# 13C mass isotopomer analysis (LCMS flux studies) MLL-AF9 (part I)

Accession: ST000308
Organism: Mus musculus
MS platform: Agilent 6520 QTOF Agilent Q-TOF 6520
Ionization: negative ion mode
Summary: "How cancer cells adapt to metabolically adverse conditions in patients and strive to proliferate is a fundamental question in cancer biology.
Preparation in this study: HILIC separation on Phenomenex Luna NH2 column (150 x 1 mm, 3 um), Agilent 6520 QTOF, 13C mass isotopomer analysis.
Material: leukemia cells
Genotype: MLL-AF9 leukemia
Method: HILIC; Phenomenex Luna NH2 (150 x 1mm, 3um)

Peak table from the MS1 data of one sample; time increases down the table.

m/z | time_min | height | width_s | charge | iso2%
899.590 | 2.85 | 5.1e3 | 8 | 1 | -
913.572 | 2.85 | 3.3e3 | 7 | 1 | -
239.238 | 2.85 | 2.3e3 | 11 | - | -
806.519 | 2.85 | 1.9e3 | 6 | - | -
965.599 | 2.85 | 1.4e3 | 9 | - | -
130.992 | 2.85 | 1.4e3 | 115 | - | -
897.573 | 2.85 | 1.4e3 | 8 | 1 | -
895.557 | 2.85 | 1.3e3 | 7 | - | -
497.252 | 2.85 | 1.3e3 | 8 | - | -
506.324 | 2.87 | 4.5e3 | 24 | 1 | -
941.600 | 2.87 | 3.9e3 | 9 | 1 | -
474.363 | 2.87 | 2.8e3 | 8 | - | -
927.612 | 2.87 | 2.2e3 | 8 | 1 | -
981.590 | 2.87 | 1.7e3 | 8 | - | -
134.046 | 2.87 | 1.4e3 | 17 | - | -
303.075 | 2.87 | 1.3e3 | 20 | - | -
282.250 | 2.87 | 1.3e3 | 12 | - | -
490.331 | 2.89 | 6.1e3 | 13 | 1 | -
541.227 | 2.89 | 5.9e3 | 6 | 1 | 13
140.014 | 2.89 | 3.7e3 | 11 | - | -
939.582 | 2.89 | 3.6e3 | 11 | 1 | -
957.594 | 2.89 | 3.2e3 | 8 | 1 | -
237.118 | 2.89 | 1.5e3 | 9 | - | -
388.249 | 2.89 | 1.5e3 | 9 | - | -
152.034 | 2.89 | 1.5e3 | 30 | - | -
967.613 | 2.89 | 1.3e3 | 13 | - | -
422.277 | 2.89 | 1.3e3 | 11 | - | -
375.231 | 2.89 | 1.3e3 | 8 | - | -
291.197 | 2.89 | 1.2e3 | 7 | - | -
959.611 | 2.90 | 5.5e3 | 8 | 1 | -
516.341 | 2.90 | 5.3e3 | 13 | 1 | -
451.307 | 2.90 | 3.8e3 | 9 | - | -
931.592 | 2.90 | 3.2e3 | 7 | 1 | -
929.618 | 2.90 | 2.9e3 | 7 | - | -
574.451 | 2.90 | 2.2e3 | 14 | 1 | -
955.577 | 2.90 | 1.9e3 | 11 | 1 | -
459.356 | 2.90 | 1.6e3 | 38 | - | -
237.115 | 2.90 | 1.6e3 | 7 | - | -
680.351 | 2.90 | 1.6e3 | 10 | - | -
724.380 | 2.90 | 1.4e3 | 13 | - | -
691.455 | 2.92 | 1.9e3 | 12 | - | -
522.274 | 2.94 | 5.0e3 | 12 | 1 | -
534.354 | 2.94 | 4.0e3 | 15 | - | -
905.565 | 2.94 | 3.4e3 | 10 | 1 | -
983.607 | 2.94 | 2.0e3 | 12 | 1 | -
362.237 | 2.94 | 1.8e3 | 8 | - | -
510.236 | 2.95 | 5.3e3 | 14 | 1 | 46
223.100 | 2.95 | 2.7e3 | 12 | - | -
554.238 | 2.95 | 2.2e3 | 17 | - | -
235.178 | 2.95 | 1.6e3 | 12 | - | -
466.153 | 2.95 | 1.6e3 | 7 | - | -
535.351 | 2.97 | 2.2e3 | 7 | - | -
618.476 | 3.00 | 5.2e3 | 14 | 1 | 19
508.338 | 3.00 | 4.7e3 | 22 | 1 | -
453.154 | 3.00 | 3.7e3 | 7 | - | -
421.290 | 3.00 | 1.4e3 | 12 | - | -
735.498 | 3.00 | 1.3e3 | 7 | - | -
424.248 | 3.02 | 4.5e3 | 12 | - | -
710.467 | 3.02 | 2.7e3 | 9 | - | -
730.506 | 3.02 | 2.4e3 | 26 | 1 | 39
399.049 | 3.02 | 1.7e3 | 9 | - | -
763.503 | 3.04 | 1.9e3 | 22 | - | -
245.056 | 3.04 | 1.8e3 | 9 | - | -
662.594 | 3.04 | 1.3e3 | 21 | 1 | -
249.151 | 3.05 | 4.2e3 | 10 | 1 | -
368.257 | 3.05 | 3.9e3 | 15 | - | -
535.344 | 3.05 | 2.7e3 | 10 | - | -
524.282 | 3.05 | 2.7e3 | 10 | 1 | 39
499.360 | 3.05 | 2.3e3 | 10 | - | -
396.283 | 3.05 | 2.0e3 | 15 | - | -
847.637 | 3.05 | 1.8e3 | 12 | - | -
379.318 | 3.07 | 4.5e3 | 12 | 1 | -
710.482 | 3.07 | 2.5e3 | 8 | - | -
415.299 | 3.07 | 2.4e3 | 12 | - | -
507.317 | 3.07 | 1.6e3 | 12 | - | -
333.274 | 3.07 | 1.6e3 | 8 | - | -
423.315 | 3.07 | 1.4e3 | 10 | - | -
358.242 | 3.09 | 4.9e3 | 10 | - | -
363.210 | 3.09 | 4.9e3 | 8 | 1 | -
365.229 | 3.09 | 3.4e3 | 5 | - | -
387.311 | 3.09 | 2.2e3 | 13 | - | -
521.324 | 3.09 | 1.7e3 | 9 | - | -
733.544 | 3.09 | 1.3e3 | 11 | - | -
342.245 | 3.10 | 4.0e3 | 12 | - | -
408.251 | 3.10 | 3.3e3 | 11 | - | -
407.265 | 3.10 | 2.1e3 | 13 | - | -
378.231 | 3.10 | 2.0e3 | 16 | - | -
757.511 | 3.10 | 1.8e3 | 21 | - | -
445.136 | 3.10 | 1.6e3 | 5 | - | -
405.271 | 3.10 | 1.5e3 | 6 | - | -
404.243 | 3.10 | 1.5e3 | 8 | - | -
518.358 | 3.12 | 4.3e3 | 24 | - | -
195.068 | 3.12 | 4.2e3 | 12 | - | -
564.346 | 3.12 | 1.6e3 | 12 | - | -
351.289 | 3.14 | 2.8e3 | 14 | - | -
536.366 | 3.14 | 2.4e3 | 13 | - | -
588.466 | 3.14 | 2.2e3 | 21 | 1 | -
754.516 | 3.14 | 2.1e3 | 32 | - | -
808.550 | 3.14 | 1.7e3 | 45 | - | -
444.325 | 3.14 | 1.7e3 | 19 | - | -
523.318 | 3.14 | 1.6e3 | 10 | - | -
764.503 | 3.14 | 1.5e3 | 17 | - | -
544.375 | 3.15 | 5.9e3 | 18 | 1 | -
335.294 | 3.15 | 5.5e3 | 12 | 1 | -
353.307 | 3.15 | 5.0e3 | 12 | - | -
371.289 | 3.15 | 3.6e3 | 6 | - | -
323.260 | 3.15 | 3.2e3 | 12 | 1 | -
738.486 | 3.15 | 2.9e3 | 18 | - | -
710.493 | 3.15 | 2.7e3 | 10 | - | -
425.330 | 3.15 | 2.7e3 | 15 | 1 | -
326.277 | 3.15 | 2.6e3 | 11 | - | -
381.339 | 3.17 | 4.5e3 | 11 | 1 | -
341.212 | 3.17 | 3.6e3 | 8 | - | -
466.160 | 3.17 | 2.0e3 | 15 | - | -
768.527 | 3.17 | 1.6e3 | 19 | - | -
443.325 | 3.19 | 5.1e3 | 17 | - | -
398.304 | 3.19 | 3.9e3 | 14 | - | -
341.217 | 3.19 | 3.0e3 | 8 | - | -
409.363 | 3.19 | 2.6e3 | 23 | - | -
320.241 | 3.19 | 2.0e3 | 10 | - | -
435.292 | 3.19 | 1.7e3 | 11 | - | -
367.355 | 3.19 | 1.4e3 | 7 | - | -
483.393 | 3.19 | 1.3e3 | 9 | - | -
271.227 | 3.20 | 4.5e3 | 14 | - | -
493.336 | 3.20 | 4.3e3 | 7 | - | -
297.270 | 3.20 | 4.2e3 | 9 | - | -
398.302 | 3.20 | 4.1e3 | 18 | - | -
321.237 | 3.20 | 2.8e3 | 14 | - | -
295.262 | 3.20 | 2.5e3 | 12 | - | -
445.334 | 3.20 | 2.4e3 | 13 | - | -
711.502 | 3.20 | 2.3e3 | 37 | - | -
380.250 | 3.20 | 2.1e3 | 13 | - | -
384.345 | 3.20 | 1.7e3 | 7 | - | -
778.516 | 3.20 | 1.4e3 | 40 | - | -
337.309 | 3.22 | 4.6e3 | 12 | 1 | -
709.504 | 3.22 | 4.3e3 | 44 | - | -
689.427 | 3.22 | 3.3e3 | 12 | 1 | -
289.061 | 3.22 | 1.9e3 | 16 | - | -
833.538 | 3.22 | 1.3e3 | 18 | - | -
317.220 | 3.24 | 3.9e3 | 15 | - | -
371.284 | 3.24 | 3.1e3 | 8 | - | -
181.054 | 3.24 | 2.0e3 | 16 | - | -
383.351 | 3.25 | 5.4e3 | 19 | - | -
465.155 | 3.25 | 4.7e3 | 19 | - | -
495.346 | 3.25 | 4.0e3 | 12 | - | -
391.288 | 3.25 | 2.7e3 | 35 | - | -
315.208 | 3.25 | 2.6e3 | 7 | - | -
387.303 | 3.25 | 2.0e3 | 11 | - | -
239.236 | 3.25 | 1.8e3 | 17 | - | -
687.417 | 3.25 | 1.7e3 | 16 | 1 | -
691.453 | 3.27 | 2.9e3 | 17 | 1 | -
267.232 | 3.27 | 2.8e3 | 15 | - | -
277.217 | 3.27 | 2.4e3 | 14 | - | -
386.273 | 3.27 | 2.3e3 | 18 | - | -
359.116 | 3.27 | 2.0e3 | 20 | - | -
791.536 | 3.27 | 1.6e3 | 17 | - | -
467.321 | 3.29 | 5.8e3 | 9 | - | -
121.029 | 3.29 | 2.3e3 | 21 | - | -
479.172 | 3.29 | 2.1e3 | 30 | - | -
468.319 | 3.29 | 2.1e3 | 5 | 1 | -
665.440 | 3.29 | 1.9e3 | 18 | 1 | -
337.235 | 3.29 | 1.8e3 | 12 | - | -
258.237 | 3.29 | 1.5e3 | 12 | - | -
807.531 | 3.29 | 1.5e3 | 31 | - | -
783.524 | 3.29 | 1.4e3 | 17 | - | -
291.210 | 3.29 | 1.3e3 | 9 | - | -
717.472 | 3.30 | 4.2e3 | 18 | 1 | -
661.396 | 3.30 | 2.5e3 | 13 | 1 | -
491.324 | 3.30 | 1.9e3 | 21 | - | -
384.352 | 3.30 | 1.8e3 | 12 | - | -
359.274 | 3.30 | 1.8e3 | 16 | - | -
760.538 | 3.30 | 1.6e3 | 8 | - | -
388.825 | 3.30 | 1.3e3 | 19 | - | -
403.311 | 3.32 | 5.6e3 | 18 | - | -
337.230 | 3.32 | 1.7e3 | 14 | - | -
812.516 | 3.34 | 2.5e3 | 17 | - | -
494.354 | 3.34 | 2.3e3 | 12 | - | -
239.127 | 3.34 | 2.0e3 | 13 | - | -
699.500 | 3.34 | 1.4e3 | 22 | - | -
419.325 | 3.35 | 3.2e3 | 29 | 1 | 40
245.042 | 3.35 | 2.6e3 | 6 | - | -
836.562 | 3.35 | 1.9e3 | 38 | - | -
754.530 | 3.35 | 1.4e3 | 31 | - | -
829.476 | 3.35 | 1.4e3 | 20 | - | -
498.346 | 3.35 | 1.3e3 | 9 | - | -
427.322 | 3.37 | 5.5e3 | 15 | 1 | 25
490.320 | 3.37 | 4.9e3 | 14 | - | -
774.526 | 3.37 | 3.9e3 | 24 | - | -
441.274 | 3.37 | 3.1e3 | 13 | - | -
781.520 | 3.37 | 1.9e3 | 11 | - | -
890.531 | 3.37 | 1.4e3 | 11 | - | -
465.149 | 3.39 | 4.4e3 | 15 | - | -
477.253 | 3.39 | 2.5e3 | 17 | - | -
134.047 | 3.39 | 2.3e3 | 26 | - | -
437.282 | 3.39 | 1.5e3 | 6 | - | -
439.278 | 3.39 | 1.5e3 | 5 | - | -
368.255 | 3.39 | 1.5e3 | 7 | - | -
404.312 | 3.39 | 1.5e3 | 6 | - | -
559.308 | 3.39 | 1.4e3 | 10 | - | -
557.287 | 3.40 | 3.1e3 | 17 | - | -
